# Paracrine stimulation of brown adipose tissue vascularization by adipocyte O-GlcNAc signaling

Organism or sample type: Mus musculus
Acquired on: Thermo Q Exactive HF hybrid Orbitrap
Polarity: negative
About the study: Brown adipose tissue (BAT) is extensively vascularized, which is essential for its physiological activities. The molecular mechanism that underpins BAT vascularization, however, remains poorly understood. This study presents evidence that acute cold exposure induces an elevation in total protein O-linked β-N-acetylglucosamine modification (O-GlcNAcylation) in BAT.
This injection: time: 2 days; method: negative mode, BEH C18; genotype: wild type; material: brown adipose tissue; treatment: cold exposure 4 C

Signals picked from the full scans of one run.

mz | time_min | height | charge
221.9810 | 12.77 | 2.7e4 | -
922.5821 | 12.78 | 1.6e4 | -
94.9251 | 12.78 | 1.2e4 | -
858.5309 | 12.79 | 1.8e4 | -
834.5293 | 12.79 | 1.8e4 | -
206.9702 | 12.79 | 1.2e4 | -
102.9568 | 12.80 | 1.1e5 | -
527.4461 | 12.80 | 2.8e4 | -
152.9783 | 12.80 | 1.9e4 | -
407.1873 | 12.80 | 1.6e4 | -
170.9443 | 12.80 | 1.5e4 | -
856.6043 | 12.80 | 1.2e4 | 1
792.5558 | 12.81 | 1.8e4 | 1
346.9115 | 12.81 | 1.7e4 | -
180.9731 | 12.82 | 1.3e5 | -
288.9527 | 12.82 | 1.0e5 | -
328.9454 | 12.82 | 3.8e4 | -
828.5785 | 12.82 | 1.5e4 | 1
232.9866 | 12.82 | 1.3e4 | -
142.9963 | 12.82 | 1.3e4 | -
226.9659 | 12.82 | 1.3e4 | -
201.0381 | 12.82 | 1.2e4 | -
248.9603 | 12.83 | 2.4e5 | -
100.9336 | 12.83 | 1.8e5 | -
316.9478 | 12.83 | 1.5e5 | -
115.9207 | 12.83 | 1.4e5 | -
174.0020 | 12.83 | 1.2e5 | -
220.9654 | 12.83 | 1.0e5 | -
356.9403 | 12.83 | 6.6e4 | -
384.9352 | 12.83 | 4.2e4 | -
424.9277 | 12.83 | 3.8e4 | -
306.9189 | 12.83 | 2.8e4 | -
452.9225 | 12.83 | 2.8e4 | -
254.9885 | 12.83 | 2.7e4 | -
197.9632 | 12.83 | 2.5e4 | -
144.9235 | 12.83 | 2.3e4 | -
101.9338 | 12.83 | 2.0e4 | -
322.9760 | 12.83 | 1.7e4 | -
333.9380 | 12.83 | 1.6e4 | -
265.9503 | 12.83 | 1.5e4 | -
492.9149 | 12.83 | 1.5e4 | -
159.9865 | 12.83 | 1.4e4 | -
414.8988 | 12.83 | 1.2e4 | -
464.9201 | 12.83 | 1.2e4 | -
130.9442 | 12.84 | 5.3e4 | -
771.5218 | 12.84 | 4.7e4 | 1
885.5534 | 12.84 | 1.9e4 | 1
133.0507 | 12.84 | 1.6e4 | -
305.9429 | 12.84 | 1.2e4 | -
254.9167 | 12.85 | 1.7e5 | -
186.9295 | 12.85 | 1.4e5 | -
322.9042 | 12.85 | 9.0e4 | 1
145.0507 | 12.85 | 8.9e4 | 1
225.0615 | 12.85 | 4.9e4 | -
390.8916 | 12.85 | 3.8e4 | -
271.9068 | 12.85 | 2.7e4 | -
244.8878 | 12.85 | 2.3e4 | -
270.8904 | 12.85 | 2.2e4 | -
339.8943 | 12.85 | 2.0e4 | -
430.8842 | 12.85 | 2.0e4 | -
464.8353 | 12.85 | 1.7e4 | -
362.8967 | 12.85 | 1.7e4 | -
312.8754 | 12.85 | 1.5e4 | -
338.8781 | 12.85 | 1.4e4 | -
345.8506 | 12.85 | 1.2e4 | -
216.9093 | 12.86 | 6.1e4 | -
133.0143 | 12.86 | 5.7e4 | -
260.8730 | 12.86 | 5.1e4 | -
117.0194 | 12.86 | 4.4e4 | -
132.0303 | 12.86 | 4.2e4 | -
98.9559 | 12.86 | 3.7e4 | -
328.8606 | 12.86 | 3.4e4 | -
181.9378 | 12.86 | 3.2e4 | -
238.8912 | 12.86 | 3.0e4 | -
195.0510 | 12.86 | 2.5e4 | -
112.9373 | 12.86 | 2.5e4 | -
308.0985 | 12.86 | 2.3e4 | -
205.0353 | 12.86 | 2.0e4 | -
396.8480 | 12.86 | 2.0e4 | -
138.9708 | 12.86 | 1.6e4 | -
173.0092 | 12.86 | 1.2e4 | -
191.0198 | 12.87 | 1.8e5 | 1
147.0300 | 12.87 | 3.8e4 | -
111.0088 | 12.87 | 2.2e4 | -
122.9695 | 12.87 | 2.2e4 | -
196.9761 | 12.87 | 1.6e4 | -
115.0037 | 12.87 | 1.3e4 | -
103.0037 | 12.88 | 2.0e4 | -
118.9421 | 12.88 | 1.6e4 | -
246.9446 | 12.89 | 1.2e4 | -
322.9136 | 12.90 | 3.0e4 | -
218.9498 | 12.90 | 3.0e4 | -
167.0236 | 12.90 | 2.1e4 | -
458.8883 | 12.90 | 1.4e4 | -
96.9696 | 12.91 | 7.8e4 | -
254.9262 | 12.91 | 3.6e4 | -
286.9370 | 12.91 | 3.1e4 | -
354.9246 | 12.91 | 3.1e4 | -
164.9571 | 12.91 | 2.4e4 | -
78.9590 | 12.91 | 2.0e4 | -
422.9121 | 12.91 | 2.0e4 | -
390.9011 | 12.91 | 1.7e4 | -
490.8991 | 12.91 | 1.5e4 | -
162.8936 | 12.91 | 1.2e4 | -
98.9719 | 12.93 | 1.2e4 | -
129.9758 | 12.94 | 2.5e5 | -
137.0245 | 12.94 | 2.0e4 | -
119.9470 | 12.94 | 6.4e4 | -
145.0507 | 12.94 | 2.1e4 | -
174.9561 | 12.95 | 9.6e4 | -
121.9441 | 12.95 | 2.2e4 | -
249.9967 | 12.97 | 2.6e4 | -
145.0507 | 13.00 | 2.1e4 | -
179.0561 | 13.02 | 1.5e4 | -
181.9472 | 13.02 | 1.4e4 | -
310.9308 | 13.03 | 1.2e4 | -
161.0457 | 13.07 | 8.0e4 | -
101.0244 | 13.10 | 6.9e4 | -
130.0874 | 13.12 | 8.0e4 | -
158.9786 | 13.12 | 5.4e4 | -
134.8948 | 13.13 | 2.7e4 | -
248.9092 | 13.14 | 1.2e4 | -
145.0507 | 13.16 | 1.7e4 | -
121.0296 | 13.16 | 3.1e5 | -
137.0245 | 13.17 | 2.0e4 | -
111.0200 | 13.19 | 2.7e4 | -
171.9106 | 13.19 | 1.6e4 | -
179.0561 | 13.21 | 1.3e4 | -
101.0244 | 13.22 | 7.8e4 | -
75.0087 | 13.23 | 1.4e5 | -
119.9470 | 13.23 | 3.4e4 | -
174.9561 | 13.24 | 2.7e5 | -
145.0507 | 13.24 | 1.7e4 | -
130.0874 | 13.25 | 8.4e4 | -
179.0561 | 13.25 | 1.4e4 | -
126.9051 | 13.26 | 7.0e4 | -
75.0087 | 13.28 | 1.8e5 | -
145.0507 | 13.28 | 1.4e4 | -
146.9661 | 13.30 | 2.6e5 | -
99.9258 | 13.30 | 3.1e4 | -
174.9561 | 13.31 | 3.0e5 | -
101.0244 | 13.31 | 8.1e4 | -
130.9923 | 13.31 | 7.9e4 | -
75.0087 | 13.35 | 2.4e5 | -
126.9051 | 13.37 | 9.3e4 | -
143.9157 | 13.37 | 5.0e4 | -
145.0507 | 13.40 | 1.5e4 | -
112.9857 | 13.41 | 8.4e4 | -
116.0717 | 13.41 | 5.4e4 | -
122.0248 | 13.42 | 9.0e4 | -
146.9614 | 13.44 | 4.5e4 | -
75.0087 | 13.45 | 2.9e5 | -
161.0457 | 13.48 | 7.8e4 | -
88.9880 | 13.51 | 1.3e5 | -
126.9051 | 13.51 | 1.3e5 | -
158.9786 | 13.51 | 9.6e4 | 1
96.9696 | 13.51 | 4.6e4 | -
179.0561 | 13.51 | 1.5e4 | -
130.9837 | 13.52 | 1.9e4 | -
75.0087 | 13.55 | 2.7e5 | -
121.0296 | 13.55 | 2.1e5 | -
158.9788 | 13.56 | 9.8e4 | -
143.9157 | 13.56 | 5.1e4 | -
101.0244 | 13.57 | 7.9e4 | -
146.9614 | 13.58 | 5.4e4 | -
161.0457 | 13.59 | 8.3e4 | -
160.9762 | 13.60 | 1.4e4 | -
122.0248 | 13.64 | 8.9e4 | -
130.0874 | 13.64 | 7.9e4 | -
105.0193 | 13.64 | 4.7e4 | -
112.9857 | 13.66 | 7.8e4 | -
146.9614 | 13.66 | 5.4e4 | 1
158.9786 | 13.67 | 8.9e4 | -
130.0874 | 13.70 | 7.7e4 | -
146.9614 | 13.73 | 6.2e4 | -
208.9364 | 13.74 | 1.6e4 | -
121.0296 | 13.75 | 1.1e5 | -
75.0087 | 13.76 | 2.5e5 | -
158.9787 | 13.76 | 8.4e4 | 1
161.0457 | 13.77 | 7.7e4 | -
130.0874 | 13.77 | 7.7e4 | -
165.0194 | 13.78 | 1.7e5 | -
122.0248 | 13.80 | 9.6e4 | -
111.0200 | 13.80 | 2.9e4 | -
145.0507 | 13.80 | 1.3e4 | -
75.0087 | 13.81 | 3.1e5 | -
99.9258 | 13.81 | 3.4e4 | -
101.0244 | 13.87 | 8.0e4 | -
145.0507 | 13.88 | 1.5e4 | -
146.9614 | 13.90 | 6.2e4 | -
112.9857 | 13.91 | 8.7e4 | -
96.9696 | 13.91 | 3.7e4 | -
88.9880 | 13.91 | 9.6e4 | -
145.0507 | 13.92 | 1.3e4 | -
130.9923 | 13.94 | 8.5e4 | -
121.0296 | 13.95 | 6.5e4 | -
161.0457 | 13.96 | 8.2e4 | -
146.9614 | 13.97 | 6.7e4 | -
121.0296 | 13.98 | 6.2e4 | -
146.9661 | 13.98 | 2.6e5 | -
